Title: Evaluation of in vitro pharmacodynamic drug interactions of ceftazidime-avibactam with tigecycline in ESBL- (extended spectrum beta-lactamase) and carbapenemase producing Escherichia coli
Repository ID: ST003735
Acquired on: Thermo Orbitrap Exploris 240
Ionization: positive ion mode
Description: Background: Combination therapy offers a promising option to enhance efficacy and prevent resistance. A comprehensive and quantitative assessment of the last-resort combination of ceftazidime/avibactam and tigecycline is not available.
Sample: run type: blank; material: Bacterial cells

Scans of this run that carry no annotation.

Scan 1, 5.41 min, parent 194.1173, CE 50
53.0597:401 75.1684:449 86.8148:408 135.0441:999

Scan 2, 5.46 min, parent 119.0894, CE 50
53.0493:489 58.9423:523 73.0842:999 119.0892:447

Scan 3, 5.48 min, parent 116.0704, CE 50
70.0650:999 116.0705:225

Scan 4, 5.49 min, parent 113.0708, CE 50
44.0495:999 49.9748:339 50.3831:308

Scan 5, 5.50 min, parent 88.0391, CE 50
41.0386:295 42.0338:999 46.0651:622 88.0394:363

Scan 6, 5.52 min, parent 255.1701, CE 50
65.0374:384 70.0651:673 86.0965:999 111.9828:333

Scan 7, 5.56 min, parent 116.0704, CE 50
70.0650:999 116.0705:216

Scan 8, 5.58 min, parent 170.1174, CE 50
47.3935:593 64.1932:583 98.9347:632 99.0438:740 170.1176:999

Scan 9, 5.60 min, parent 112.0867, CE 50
56.0497:333 70.0650:249 84.0808:438 95.0601:999 112.0870:542

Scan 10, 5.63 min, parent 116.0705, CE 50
70.0650:999 116.0705:214

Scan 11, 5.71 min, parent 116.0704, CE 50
70.0650:999 116.0705:217

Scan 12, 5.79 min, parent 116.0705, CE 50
70.0650:999 116.0706:214

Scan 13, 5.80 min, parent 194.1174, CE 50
50.3893:353 74.4789:401 94.6113:379 94.6204:374 135.0443:999 194.1171:429

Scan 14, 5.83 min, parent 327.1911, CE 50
98.8975:516 114.0549:616 168.1017:999 265.7492:471

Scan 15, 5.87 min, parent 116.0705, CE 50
70.0650:999 116.0705:224

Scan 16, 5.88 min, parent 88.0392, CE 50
42.0338:999 46.0651:817 57.9943:339 88.0392:762

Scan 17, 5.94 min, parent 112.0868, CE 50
59.9210:276 75.8740:224 84.0809:348 95.0605:999 112.0873:676

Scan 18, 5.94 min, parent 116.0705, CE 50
70.0650:999 116.0705:232

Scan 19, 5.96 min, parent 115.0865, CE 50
70.0650:999 115.0868:127

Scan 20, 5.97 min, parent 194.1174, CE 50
73.0062:262 107.0497:372 110.9547:252 135.0443:999 148.1126:370 177.9086:272 194.1185:515

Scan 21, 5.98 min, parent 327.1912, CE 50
94.9504:426 114.0554:999 168.1024:429 226.1223:494

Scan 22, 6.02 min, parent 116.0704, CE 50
70.0650:999 116.0705:207

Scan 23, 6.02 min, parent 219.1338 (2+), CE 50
60.0443:781 72.0808:459 74.0600:858 86.0965:670 102.8970:181 112.6843:190 120.0808:177 167.1921:155 173.1299:157 228.4179:999 277.3083:169 289.0780:163

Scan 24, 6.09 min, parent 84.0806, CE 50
56.0493:265 84.0807:999

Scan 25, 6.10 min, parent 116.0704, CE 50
70.0650:999 116.0705:230

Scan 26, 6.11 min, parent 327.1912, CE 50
57.0656:342 114.0555:999 165.8283:350 168.1024:491

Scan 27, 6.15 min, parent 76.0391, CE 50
58.0653:999 76.0395:528

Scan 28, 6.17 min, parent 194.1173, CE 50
58.0651:335 107.0492:407 135.0446:999 194.1176:508

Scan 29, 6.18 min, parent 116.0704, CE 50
70.0650:999 116.0705:230

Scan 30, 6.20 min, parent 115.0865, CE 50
70.0650:999 97.0763:49 115.0867:89
